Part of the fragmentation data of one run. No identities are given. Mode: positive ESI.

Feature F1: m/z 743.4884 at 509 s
[81.0361,2],
[87.0501,2],
[99.0859,2],
[103.0432,2],
[115.0787,2],
[117.0957,7],
[157.1264,2],
[175.1372,6],
[186.1284,3],
[233.1787,4],
[331.2162,2],
[371.2435,2],
[389.2513,3],
[419.2296,3],
[447.2946,3],
[477.2670,2],
[535.3042,2],
[593.3535,3],
[651.3830,2],
[679.4666,2],
[709.4344,3],
[743.4869,100]

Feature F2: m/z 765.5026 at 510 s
[87.0479,2],
[99.0845,4],
[103.0442,3],
[117.0959,8],
[157.1097,3],
[157.1257,3],
[175.1362,4],
[186.1281,4],
[215.1489,2],
[233.1778,2],
[313.2032,3],
[389.2514,3],
[405.2099,2],
[447.2935,5],
[463.2534,3],
[505.3320,2],
[521.2922,2],
[579.3322,3],
[637.3759,3],
[695.4210,4],
[753.4587,4],
[765.5020,100]

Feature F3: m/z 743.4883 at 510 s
[87.0502,2],
[103.0436,3],
[108.0916,2],
[117.0956,5],
[157.1084,3],
[157.1255,3],
[175.1367,5],
[186.1273,3],
[233.1772,3],
[313.2017,3],
[331.2086,2],
[361.1871,2],
[389.2531,4],
[419.2258,2],
[447.2968,3],
[505.3372,2],
[535.3165,3],
[563.3773,2],
[593.3547,2],
[651.3948,2],
[709.4291,3],
[743.4882,100]

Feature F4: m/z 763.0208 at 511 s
[87.0497,19],
[99.0867,22],
[103.0432,20],
[108.0896,24],
[117.0953,100],
[157.1084,45],
[157.1272,31],
[175.1370,97],
[186.1270,34],
[215.1481,23],
[233.1772,56],
[313.2117,24],
[331.2191,22],
[389.2513,44],
[447.2934,40],
[463.2560,33],
[505.3385,20],
[521.2975,31],
[637.3826,29],
[695.4291,26],
[753.4650,28],
[759.5085,50]

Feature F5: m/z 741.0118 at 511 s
[99.0852,35],
[115.0798,24],
[117.0962,100],
[157.1250,49],
[175.1367,93],
[176.1390,20],
[186.1288,40],
[205.1118,24],
[233.1786,50],
[331.2157,27],
[361.1903,23],
[389.2547,49],
[409.2682,29],
[419.2339,29],
[447.2940,38],
[477.2702,24],
[505.3374,31],
[535.3040,28],
[593.3524,24],
[651.3960,36],
[709.4392,31],
[737.4940,57]

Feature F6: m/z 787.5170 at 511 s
[87.0511,3],
[99.0860,5],
[115.0797,3],
[117.0960,10],
[157.1253,6],
[175.1366,12],
[186.1276,3],
[233.1756,5],
[313.1978,3],
[371.2425,3],
[389.2544,3],
[391.1930,3],
[447.2899,4],
[449.2385,3],
[505.3347,2],
[507.2845,3],
[565.3179,2],
[623.3607,3],
[681.4015,3],
[739.4316,3],
[754.9827,3],
[787.5128,100]

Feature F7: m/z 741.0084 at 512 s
[87.0504,25],
[99.0850,38],
[115.0803,38],
[117.0961,92],
[157.1067,32],
[157.1255,30],
[175.1370,100],
[186.1268,47],
[233.1783,48],
[331.2108,26],
[361.1856,29],
[389.2550,63],
[409.2632,24],
[419.2288,42],
[447.2922,50],
[477.2649,32],
[535.3084,33],
[563.3743,26],
[593.3465,35],
[651.3944,47],
[709.4365,29],
[737.4957,47]

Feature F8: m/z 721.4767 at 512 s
[99.0873,2],
[103.0442,3],
[115.0795,2],
[117.0957,8],
[157.1078,3],
[157.1270,3],
[175.1379,6],
[186.1296,3],
[233.1787,2],
[313.1992,2],
[317.1566,2],
[371.2426,2],
[375.2030,3],
[389.2515,3],
[433.2448,3],
[447.2886,3],
[491.2933,2],
[549.3229,3],
[607.3727,4],
[665.4047,3],
[718.4702,1],
[721.4736,100]

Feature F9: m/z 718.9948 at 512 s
[87.0493,38],
[103.0438,42],
[108.0920,33],
[115.0803,29],
[117.0947,87],
[157.1253,34],
[161.0865,21],
[175.1374,100],
[186.1291,21],
[233.1785,47],
[313.2032,24],
[317.1562,26],
[331.2124,26],
[375.1999,23],
[389.2533,41],
[433.2450,42],
[447.2905,22],
[491.2928,24],
[505.3376,22],
[549.3300,29],
[607.3679,29],
[665.4038,32]

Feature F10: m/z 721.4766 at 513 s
[81.0382,2],
[87.0498,2],
[99.0849,2],
[103.0439,2],
[115.0799,2],
[117.0951,6],
[133.0892,2],
[157.1077,2],
[157.1266,2],
[175.1364,6],
[186.1282,2],
[331.2112,2],
[375.2003,2],
[389.2519,4],
[433.2421,3],
[447.2903,3],
[491.2921,2],
[549.3232,2],
[607.3672,2],
[665.4138,3],
[718.4744,2],
[721.4730,100]

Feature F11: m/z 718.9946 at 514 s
[87.0507,23],
[99.0869,53],
[103.0447,22],
[115.0807,38],
[117.0944,100],
[157.1261,38],
[175.1373,74],
[186.1270,29],
[233.1782,66],
[313.2021,35],
[375.1996,30],
[389.2514,39],
[447.2937,23],
[505.3341,25],
[549.3276,28],
[563.3781,21],
[607.3687,29],
[665.4005,48],
[692.4624,24],
[692.9728,27],
[715.4609,24],
[715.9761,24]

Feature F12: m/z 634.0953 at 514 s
[87.0497,30],
[99.0852,19],
[115.0792,21],
[117.0954,100],
[133.0906,29],
[157.1269,26],
[175.1363,55],
[233.1777,39],
[255.1596,23],
[313.1994,25],
[331.2061,28],
[371.2472,24],
[389.2511,71],
[447.2938,70],
[448.2948,28],
[505.3356,44],
[563.3792,42],
[576.3898,18],
[583.3231,22],
[621.4144,25],
[622.4241,25],
[631.4073,22]

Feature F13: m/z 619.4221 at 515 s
[87.0488,25],
[115.0789,33],
[117.0954,99],
[133.0904,38],
[144.0815,39],
[175.1358,83],
[233.1775,65],
[313.2121,43],
[331.2110,45],
[389.2520,48],
[390.2641,27],
[447.2925,100],
[448.2915,29],
[481.2656,34],
[484.2956,24],
[505.3349,51],
[513.3273,30],
[539.3072,46],
[542.3409,33],
[563.3759,31],
[617.3636,27],
[617.4385,26]

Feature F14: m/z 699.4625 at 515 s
[117.0955,5],
[133.0878,2],
[175.1042,2],
[175.1364,6],
[186.1089,2],
[186.1288,3],
[233.1781,3],
[331.1986,2],
[371.2414,2],
[389.2171,2],
[389.2551,2],
[447.2632,3],
[447.2937,3],
[479.2807,2],
[505.3022,2],
[563.3412,2],
[621.3933,2],
[670.4391,2],
[679.4343,2],
[696.4363,2],
[697.4262,3],
[699.4594,100]

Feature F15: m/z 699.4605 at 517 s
[99.0859,2],
[117.0594,2],
[117.0954,5],
[157.1278,2],
[175.1367,4],
[177.1201,2],
[186.1276,3],
[233.1783,3],
[313.2004,2],
[389.2166,3],
[389.2533,4],
[447.2947,3],
[505.3017,3],
[505.3299,3],
[563.3521,2],
[621.3887,3],
[670.4678,2],
[670.9523,3],
[679.4200,2],
[680.4285,2],
[697.4257,2],
[699.4607,100]

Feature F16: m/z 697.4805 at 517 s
[81.0373,22],
[87.0496,28],
[89.0654,44],
[99.0853,40],
[117.0952,100],
[157.1087,26],
[157.1281,25],
[175.1376,91],
[177.1162,34],
[186.1292,30],
[233.1773,63],
[313.2002,22],
[331.1768,24],
[389.2194,65],
[447.2541,28],
[447.2916,45],
[505.3245,32],
[563.3476,45],
[621.3787,22],
[670.4626,41],
[670.9711,22],
[679.4295,40]

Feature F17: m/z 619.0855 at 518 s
[99.0862,30],
[117.0956,100],
[133.0911,48],
[157.1087,23],
[157.1280,25],
[175.1356,56],
[177.1162,23],
[313.2002,23],
[319.2294,81],
[321.2394,35],
[331.2126,25],
[389.2566,45],
[397.2225,23],
[447.2919,57],
[481.2657,32],
[505.3384,42],
[563.3741,29],
[597.3528,45],
[615.7271,32],
[616.0680,27],
[616.7114,24],
[617.4714,41]

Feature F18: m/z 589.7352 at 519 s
[87.0475,30],
[117.0957,100],
[133.0896,33],
[175.1410,42],
[233.1746,28],
[238.0125,26],
[273.1712,25],
[313.2010,61],
[331.2128,60],
[389.2491,73],
[393.2134,45],
[411.2527,31],
[447.2983,63],
[448.3037,31],
[452.2628,25],
[469.2825,38],
[505.3338,72],
[509.2883,37],
[563.3775,48],
[567.3374,43],
[586.3720,42],
[587.5488,32]

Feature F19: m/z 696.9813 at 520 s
[115.0802,22],
[117.0956,95],
[133.0880,47],
[157.1075,29],
[175.1361,57],
[186.1291,25],
[215.1469,22],
[233.1782,24],
[313.2011,28],
[331.1741,21],
[389.2526,54],
[447.2921,62],
[505.3170,39],
[563.3436,37],
[621.3882,36],
[639.4318,41],
[639.7484,29],
[670.4576,30],
[670.9590,27],
[693.4688,100],
[693.9722,43],
[695.4504,30]

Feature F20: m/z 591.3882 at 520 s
[87.0502,5],
[99.0857,5],
[117.0966,10],
[175.1390,4],
[313.2076,4],
[331.2088,9],
[371.2435,6],
[389.2522,13],
[390.2582,5],
[393.2079,6],
[411.2542,5],
[447.2937,12],
[448.2942,4],
[505.3434,6],
[506.3335,4],
[509.2938,4],
[556.3510,4],
[563.3796,4],
[567.3318,7],
[585.3771,5],
[589.3678,5],
[591.3888,100]

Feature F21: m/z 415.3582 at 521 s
[135.0887,4],
[151.0804,100],
[152.0836,12],
[165.0932,5],
[177.0954,5],
[191.1112,31],
[205.1286,4]

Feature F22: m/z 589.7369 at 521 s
[89.0650,29],
[99.0851,27],
[115.0813,26],
[117.0953,100],
[144.0813,26],
[157.1253,28],
[175.1355,71],
[177.1146,28],
[283.1823,27],
[313.1991,52],
[371.2422,36],
[389.2535,100],
[429.2846,30],
[447.2916,32],
[469.2897,27],
[498.3118,39],
[505.3353,32],
[509.2976,29],
[563.3849,49],
[567.3337,38],
[586.3842,45],
[586.7086,64]

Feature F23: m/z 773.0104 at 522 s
[81.0360,3],
[87.0511,2],
[99.0861,3],
[103.0442,3],
[117.0958,12],
[157.1100,3],
[157.1257,3],
[175.1376,5],
[186.1276,4],
[233.1779,3],
[313.2006,3],
[331.2134,3],
[389.2497,7],
[419.2273,4],
[447.2939,4],
[505.3369,3],
[535.3107,4],
[593.3539,3],
[651.3952,3],
[709.4333,5],
[767.4858,3],
[773.0093,100]

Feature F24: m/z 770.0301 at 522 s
[99.0856,56],
[115.0801,35],
[117.0962,86],
[157.1078,59],
[157.1265,52],
[175.1382,100],
[186.1295,55],
[233.1779,55],
[255.1624,24],
[313.2012,26],
[331.2116,28],
[389.2569,45],
[419.2274,26],
[447.2953,44],
[477.2649,27],
[505.3333,26],
[535.3121,29],
[651.3954,31],
[709.4324,30],
[766.5183,28],
[767.4801,45],
[768.4835,27]

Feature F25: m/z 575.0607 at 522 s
[87.0524,33],
[115.0828,25],
[117.0936,32],
[157.1083,23],
[175.1366,51],
[322.8683,22],
[331.1968,23],
[349.1837,29],
[389.2556,100],
[418.2588,33],
[447.2553,23],
[447.2971,61],
[465.2598,21],
[476.2890,22],
[505.3234,47],
[547.6956,22],
[563.3728,32],
[572.0349,41],
[573.3640,27],
[573.4171,33]

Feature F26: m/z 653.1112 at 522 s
[87.0514,46],
[117.0951,86],
[133.0920,85],
[144.0809,40],
[157.1275,39],
[175.1370,81],
[176.1411,30],
[233.1756,51],
[371.2416,40],
[389.2476,50],
[407.2249,29],
[433.2840,29],
[447.2953,81],
[463.2847,30],
[505.3323,51],
[535.3388,35],
[595.7383,32],
[596.0632,33],
[621.4146,33],
[650.0875,65],
[650.4935,100],
[651.5101,49]

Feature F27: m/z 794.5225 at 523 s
[87.0512,2],
[99.0889,2],
[103.0425,2],
[115.0806,2],
[117.0957,8],
[157.1254,4],
[175.1386,4],
[186.1282,4],
[233.1777,4],
[331.2179,2],
[389.2551,4],
[405.2076,3],
[447.2954,5],
[505.3398,3],
[563.3799,3],
[637.3815,4],
[695.4164,4],
[696.4240,2],
[737.5006,3],
[753.4656,4],
[791.4983,3],
[794.5225,100]

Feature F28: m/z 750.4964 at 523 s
[87.0492,2],
[117.0951,5],
[157.1097,3],
[157.1277,3],
[175.1375,5],
[186.1270,5],
[233.1785,2],
[375.2020,2],
[389.2541,3],
[433.2443,3],
[447.2954,4],
[491.2886,2],
[505.3368,3],
[549.3277,3],
[607.3674,3],
[665.4104,3],
[723.4510,2],
[747.4860,10],
[747.8199,11],
[748.1572,10],
[748.4896,6],
[750.4966,100]

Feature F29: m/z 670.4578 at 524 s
[115.0823,3],
[117.0952,7],
[133.0903,3],
[157.1084,4],
[175.1367,6],
[233.1773,3],
[313.2037,2],
[331.2144,3],
[389.2523,6],
[447.2958,6],
[448.3004,2],
[505.3362,4],
[506.3403,2],
[563.3813,5],
[586.8655,2],
[610.4069,3],
[615.0936,2],
[621.4172,5],
[622.4303,2],
[668.0767,3],
[668.7534,3],
[670.4574,100]

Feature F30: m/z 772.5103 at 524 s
[87.0478,2],
[115.0794,3],
[117.0964,10],
[157.1097,3],
[157.1254,4],
[175.1366,7],
[177.1197,3],
[186.1281,4],
[215.1482,2],
[233.1797,5],
[389.2537,5],
[419.2247,3],
[447.2933,4],
[477.2655,3],
[505.3384,2],
[535.3096,3],
[563.3768,4],
[651.3996,2],
[709.4434,3],
[737.4950,2],
[767.4802,4],
[772.5101,100]

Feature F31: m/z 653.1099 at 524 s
[99.0867,37],
[115.0809,27],
[117.0963,100],
[133.0893,49],
[157.1254,35],
[166.0960,27],
[175.1349,65],
[177.1184,39],
[210.1202,24],
[313.1983,30],
[389.2511,50],
[447.2930,67],
[448.2664,26],
[455.2760,27],
[477.2864,31],
[505.3371,62],
[563.3651,29],
[583.3295,28],
[595.3975,45],
[641.3733,44],
[650.4941,51],
[651.4991,40]

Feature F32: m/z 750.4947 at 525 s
[99.0843,3],
[115.0802,3],
[117.0956,6],
[157.1093,2],
[157.1279,3],
[175.1369,7],
[186.1272,3],
[233.1770,4],
[375.2021,3],
[389.2512,5],
[433.2431,4],
[447.2935,4],
[491.2810,2],
[505.3313,3],
[607.3672,3],
[665.4125,2],
[723.4557,3],
[747.4867,11],
[747.8212,12],
[748.1583,8],
[748.4893,4],
[750.4946,100]

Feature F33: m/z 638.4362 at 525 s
[115.0809,26],
[117.0955,100],
[133.0909,48],
[157.1257,44],
[175.1360,53],
[221.1442,27],
[233.1764,35],
[331.2082,33],
[389.2503,29],
[433.2855,22],
[447.2980,66],
[484.2979,24],
[505.3344,51],
[513.3163,22],
[539.3062,36],
[542.3401,23],
[561.3621,23],
[563.3820,35],
[621.4193,28],
[636.0842,30],
[636.1609,32],
[636.4075,24]

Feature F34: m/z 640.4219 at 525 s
[99.0862,5],
[115.0802,5],
[117.0959,13],
[157.1272,5],
[175.1370,11],
[233.1774,4],
[313.2039,5],
[331.2087,8],
[389.2541,11],
[447.2981,16],
[448.2982,4],
[455.2726,4],
[505.3341,7],
[563.3850,7],
[597.3516,5],
[621.4280,7],
[637.4047,9],
[637.7180,5],
[637.9368,4],
[638.0645,5],
[638.3879,8],
[640.4197,100]

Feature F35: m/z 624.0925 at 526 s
[87.0483,31],
[99.0856,19],
[115.0807,28],
[117.0957,85],
[133.0904,46],
[157.1279,16],
[175.1383,47],
[177.1155,17],
[313.2019,20],
[331.2099,22],
[389.2511,56],
[411.2364,21],
[437.2393,28],
[447.2916,54],
[505.3364,35],
[563.3716,25],
[607.3797,16],
[611.3636,28],
[621.0749,17],
[621.4142,57],
[622.0275,100],
[622.4138,17]

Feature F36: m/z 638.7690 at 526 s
[89.0642,36],
[115.0791,27],
[117.0958,85],
[133.0905,29],
[157.1263,27],
[175.1369,62],
[177.1171,36],
[186.1292,29],
[233.1764,37],
[313.2047,50],
[331.2147,30],
[389.2540,90],
[447.2984,100],
[484.3001,28],
[505.3381,46],
[539.3066,34],
[542.3331,25],
[563.3752,40],
[564.3783,24],
[597.3444,39],
[635.4145,24],
[635.7485,32]

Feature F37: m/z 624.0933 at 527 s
[81.0379,12],
[87.0490,14],
[115.0808,17],
[117.0941,43],
[133.0905,40],
[157.1268,21],
[175.1361,22],
[177.1170,26],
[313.2028,30],
[331.2109,20],
[389.2487,50],
[437.2372,20],
[447.2924,48],
[505.3364,29],
[506.3402,16],
[553.3206,19],
[563.3723,21],
[611.3640,22],
[621.0729,17],
[621.4182,40],
[622.0269,100],
[622.4239,22]

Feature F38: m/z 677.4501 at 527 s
[87.0487,5],
[99.0856,5],
[103.0449,5],
[117.0943,10],
[133.0920,7],
[175.1359,8],
[389.2518,5],
[403.2348,6],
[447.2919,6],
[505.3367,8],
[563.3687,4],
[641.4349,20],
[641.9313,25],
[642.4404,9],
[642.9460,4],
[654.7560,5],
[655.0885,5],
[655.7612,5],
[674.1033,9],
[674.4373,7],
[674.7723,5],
[677.4461,100]

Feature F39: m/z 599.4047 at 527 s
[99.0855,12],
[103.0443,13],
[117.0958,50],
[157.1273,13],
[175.1387,30],
[313.2075,12],
[363.1630,14],
[389.2497,41],
[396.2348,15],
[447.2996,18],
[483.2878,12],
[505.3342,18],
[512.3112,19],
[537.2842,11],
[567.3424,11],
[581.3808,13],
[595.3438,14],
[596.0610,71],
[596.3907,100],
[596.7293,62],
[597.0628,62],
[597.3851,21]

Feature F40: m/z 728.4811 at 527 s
[87.0493,2],
[99.0867,2],
[117.0590,2],
[117.0966,8],
[157.1276,3],
[175.1375,4],
[186.1258,3],
[313.2004,2],
[389.2195,4],
[389.2520,5],
[447.2935,5],
[505.2986,2],
[505.3327,3],
[563.3527,2],
[621.3799,2],
[621.4106,3],
[679.4279,3],
[699.4734,4],
[699.9732,2],
[703.4587,2],
[703.7874,2],
[728.4827,100]

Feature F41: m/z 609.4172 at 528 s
[87.0496,28],
[89.0630,22],
[99.0859,39],
[115.0805,37],
[117.0960,100],
[133.0890,30],
[157.1238,25],
[175.1366,55],
[313.2024,35],
[331.2143,31],
[389.2527,73],
[393.2139,42],
[447.2950,84],
[451.2488,26],
[498.3112,30],
[505.3408,48],
[506.3331,23],
[509.2945,23],
[563.3753,22],
[567.3328,23],
[606.0502,30],
[606.3782,43]

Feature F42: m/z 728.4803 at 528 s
[99.0871,2],
[117.0962,8],
[157.1098,2],
[157.1279,3],
[175.1375,6],
[186.1287,2],
[233.1798,3],
[313.1974,3],
[331.2141,2],
[389.2154,2],
[389.2522,6],
[447.2580,3],
[447.2925,4],
[505.2993,3],
[505.3333,3],
[563.3534,2],
[621.3815,3],
[622.3885,2],
[679.4271,2],
[703.4625,2],
[704.1375,2],
[728.4813,100]

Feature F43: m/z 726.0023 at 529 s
[99.0851,35],
[115.0791,31],
[117.0595,31],
[117.0959,90],
[157.1271,57],
[175.1376,100],
[186.1271,41],
[233.1773,42],
[371.2378,29],
[389.2162,24],
[389.2478,41],
[447.2937,47],
[505.2997,29],
[505.3385,26],
[563.3483,47],
[621.3812,55],
[679.4271,28],
[699.4819,48],
[703.7932,26],
[722.4878,32],
[722.7939,24],
[723.8029,24]

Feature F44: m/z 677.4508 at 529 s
[87.0456,5],
[115.0809,8],
[117.0948,17],
[133.0884,6],
[175.1357,12],
[233.1791,6],
[447.3003,10],
[505.3344,5],
[519.3102,6],
[615.4203,6],
[619.4114,5],
[619.7539,5],
[641.4387,21],
[641.9341,13],
[642.4371,8],
[674.1078,54],
[674.2097,7],
[674.4417,100],
[674.7772,58],
[675.1106,22],
[675.4424,7],
[677.4457,71]

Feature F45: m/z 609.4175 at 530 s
[99.0844,34],
[115.0809,41],
[117.0948,100],
[133.0908,29],
[157.1276,38],
[175.1349,66],
[233.1779,29],
[313.1987,43],
[331.2154,32],
[371.2390,38],
[389.2525,96],
[393.2092,55],
[440.2642,32],
[447.2937,67],
[451.2562,33],
[498.3094,28],
[505.3336,55],
[527.3342,38],
[527.8375,29],
[563.3762,83],
[567.3306,28],
[606.0600,34]

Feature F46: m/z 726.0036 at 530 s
[115.0794,36],
[117.0592,41],
[117.0955,100],
[157.1094,26],
[157.1268,54],
[175.1370,64],
[233.1766,35],
[306.2816,24],
[389.2197,31],
[389.2514,44],
[447.2605,31],
[447.2905,41],
[505.3394,37],
[563.3431,26],
[621.3851,36],
[663.7773,26],
[679.4224,38],
[699.4915,26],
[699.9828,26],
[703.7791,26],
[722.4855,34],
[722.9922,30]

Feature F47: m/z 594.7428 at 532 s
[99.0867,25],
[115.0807,26],
[117.0954,43],
[133.0909,47],
[157.1242,31],
[175.1365,29],
[233.1787,29],
[313.2060,36],
[349.1835,32],
[371.2396,30],
[389.2499,100],
[390.2543,28],
[418.2553,34],
[447.2956,65],
[476.2948,25],
[505.3369,41],
[523.3132,36],
[563.3692,49],
[564.3832,25],
[581.3478,45],
[591.3893,30],
[591.8784,31]

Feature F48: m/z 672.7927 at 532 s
[87.0501,7],
[89.0635,5],
[99.0854,8],
[117.0953,15],
[133.0897,7],
[144.0836,7],
[175.1369,15],
[177.1171,8],
[233.1783,6],
[393.2137,5],
[419.2646,7],
[447.2889,6],
[505.3365,8],
[614.7440,8],
[615.0850,6],
[615.4140,7],
[669.4420,23],
[669.7708,8],
[669.9489,14],
[670.1106,6],
[670.4570,100],
[670.9586,82]

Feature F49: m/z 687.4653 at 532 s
[89.0646,29],
[103.0437,20],
[115.0790,21],
[117.0965,100],
[133.0901,62],
[144.0820,24],
[175.1377,79],
[177.1154,29],
[186.1235,20],
[233.1773,29],
[435.2580,25],
[447.2885,32],
[505.3286,35],
[563.3775,31],
[565.3542,22],
[621.4212,36],
[627.3639,20],
[629.4243,41],
[629.7501,21],
[630.0945,26],
[680.4095,26],
[685.4609,31]

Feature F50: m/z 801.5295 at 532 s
[99.0844,2],
[103.0441,3],
[117.0961,6],
[157.1091,2],
[157.1272,3],
[175.1358,6],
[186.1301,2],
[233.1771,3],
[361.1877,2],
[389.2521,4],
[419.2280,3],
[447.2954,5],
[477.2652,3],
[505.3350,3],
[563.3735,2],
[593.3497,4],
[621.4221,2],
[651.3907,4],
[709.4354,3],
[737.5063,2],
[767.4828,2],
[801.5295,100]

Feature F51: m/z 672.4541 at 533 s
[87.0495,8],
[89.0650,8],
[99.0867,6],
[115.0813,5],
[117.0950,16],
[133.0907,10],
[144.0820,6],
[157.1259,7],
[175.1362,12],
[177.1161,7],
[389.2537,11],
[419.2616,6],
[447.2943,7],
[563.3747,8],
[595.3656,5],
[614.7505,6],
[621.4131,5],
[669.1031,5],
[669.4487,28],
[669.7535,6],
[669.9529,9],
[670.4572,100]

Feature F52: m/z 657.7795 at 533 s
[87.0499,29],
[89.0655,61],
[99.0842,27],
[103.0440,22],
[115.0792,25],
[117.0950,100],
[133.0905,29],
[144.0816,32],
[157.1275,41],
[175.1375,75],
[177.1152,40],
[283.1766,22],
[313.1978,22],
[371.2443,20],
[447.2959,26],
[505.3344,47],
[563.3770,22],
[600.0690,32],
[654.4072,37],
[654.7547,43],
[655.0855,25],
[655.4332,55]

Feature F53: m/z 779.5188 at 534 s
[87.0506,3],
[99.0851,3],
[103.0437,3],
[115.0808,2],
[117.0956,10],
[157.1076,3],
[157.1273,3],
[175.1379,5],
[186.1274,2],
[215.1498,3],
[233.1801,3],
[331.2107,2],
[389.2531,3],
[447.2925,5],
[491.2879,4],
[505.3365,4],
[549.3236,3],
[563.3832,3],
[607.3702,3],
[665.4092,2],
[723.4616,3],
[779.5167,100]

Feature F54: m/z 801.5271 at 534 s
[99.0843,3],
[103.0436,3],
[115.0808,3],
[117.0941,7],
[157.1085,3],
[157.1253,2],
[175.1368,7],
[186.1263,4],
[215.1476,2],
[233.1763,6],
[313.2018,3],
[389.2545,7],
[447.2976,7],
[505.3335,3],
[535.3065,3],
[563.3824,3],
[593.3519,2],
[621.4201,3],
[651.3971,5],
[709.4387,3],
[767.4607,2],
[801.5297,100]

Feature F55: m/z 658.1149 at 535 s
[89.0643,28],
[99.0869,34],
[115.0796,27],
[117.0963,100],
[133.0908,53],
[166.0937,29],
[175.1383,53],
[177.1162,32],
[233.1779,33],
[389.2495,45],
[433.2780,32],
[437.2410,24],
[447.2928,79],
[505.3365,53],
[506.3351,24],
[563.3792,44],
[564.3833,24],
[571.3540,39],
[621.4158,24],
[655.0930,31],
[655.3963,35],
[656.0591,25]

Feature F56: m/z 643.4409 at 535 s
[87.0493,29],
[89.0640,45],
[115.0789,39],
[117.0946,100],
[133.0904,53],
[144.0815,24],
[157.1266,51],
[175.1369,97],
[233.1767,53],
[313.2029,25],
[371.2455,28],
[389.2539,60],
[403.2485,30],
[447.2917,61],
[491.3080,29],
[505.3345,39],
[563.3749,32],
[609.3831,33],
[640.0834,43],
[640.4258,49],
[640.7521,55],
[641.4384,31]

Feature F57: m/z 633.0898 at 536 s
[87.0489,10],
[89.0660,6],
[99.0863,9],
[115.0792,12],
[117.0962,26],
[133.0887,7],
[157.1248,10],
[175.1381,10],
[233.1793,9],
[331.2114,6],
[389.2483,14],
[407.1862,6],
[447.2924,13],
[505.3388,9],
[563.3744,13],
[621.4086,7],
[629.7356,11],
[630.0822,94],
[630.4149,100],
[630.7504,55],
[631.0878,26],
[631.4088,11]

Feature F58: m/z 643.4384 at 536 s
[87.0498,49],
[89.0658,46],
[99.0852,29],
[117.0948,100],
[133.0887,82],
[157.1256,62],
[175.1353,46],
[177.1165,42],
[313.1993,29],
[331.2126,37],
[361.2221,33],
[389.2514,65],
[447.2947,69],
[505.3368,41],
[520.3255,29],
[563.3707,35],
[611.3699,28],
[621.4119,38],
[625.3748,28],
[637.4135,32],
[640.0878,43],
[640.4119,35]

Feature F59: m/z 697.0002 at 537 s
[99.0848,33],
[108.0907,26],
[115.0784,32],
[117.0961,100],
[157.1287,26],
[175.1374,87],
[186.1255,24],
[233.1771,50],
[331.2116,23],
[371.2436,24],
[389.2509,59],
[429.2855,22],
[447.2939,73],
[448.3011,22],
[505.3330,77],
[563.3763,54],
[564.3782,22],
[621.4176,34],
[674.1085,26],
[679.4610,26],
[693.7728,22],
[695.4497,25]

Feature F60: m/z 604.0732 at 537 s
[87.0495,43],
[99.0849,36],
[103.0453,66],
[115.0801,68],
[117.0946,75],
[157.1274,35],
[175.1360,53],
[233.1779,52],
[313.2013,29],
[319.1396,38],
[331.2091,38],
[377.1797,37],
[389.2513,71],
[435.2227,31],
[447.2931,100],
[505.3343,73],
[563.3727,29],
[564.3837,27],
[600.7238,68],
[601.0626,86],
[601.4097,53],
[601.7363,30]

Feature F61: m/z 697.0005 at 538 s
[89.0661,20],
[99.0850,29],
[117.0952,100],
[133.0891,26],
[157.1079,27],
[157.1258,24],
[175.1380,56],
[186.1286,33],
[233.1770,25],
[313.2011,23],
[371.2428,19],
[389.2520,35],
[447.2921,46],
[448.2952,17],
[505.3345,45],
[563.3758,26],
[621.4164,46],
[679.4612,36],
[693.4545,44],
[693.7842,43],
[694.1229,35],
[694.4590,29]

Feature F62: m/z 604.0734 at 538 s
[87.0495,23],
[99.0848,15],
[115.0807,11],
[117.0956,40],
[157.1254,18],
[175.1349,30],
[186.1254,15],
[233.1798,12],
[331.2118,20],
[389.2498,23],
[403.2308,11],
[435.2234,11],
[447.2914,32],
[490.3014,21],
[503.3222,12],
[505.3318,31],
[519.8148,11],
[563.3826,22],
[600.7341,48],
[601.0671,100],
[601.4011,61],
[601.7384,27]

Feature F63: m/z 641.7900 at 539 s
[87.0498,36],
[115.0808,27],
[117.0945,77],
[133.0893,45],
[175.1366,51],
[177.1147,33],
[233.1792,34],
[313.2024,29],
[331.2101,45],
[389.2510,57],
[437.2352,26],
[447.2924,100],
[491.3052,26],
[495.2797,31],
[505.3335,61],
[549.3487,39],
[563.3784,65],
[611.3624,33],
[621.4199,41],
[639.4103,77],
[639.7485,85],
[640.0873,64]

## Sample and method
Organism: Mus musculus
MS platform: impact
Method: LC-MS C18 positive ESI, maXis Impact
Extract: 50% methanol
Infection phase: pre
Material: feces
Treatment: Trypanosoma cruzi infection (CL+Luc)
Latitude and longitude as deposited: 32.84 N, 117.26 W
Health: Chagas disease (infected)
Time: day 0 post-infection
Tags: Chagas, fecal, Trypanosoma cruzi
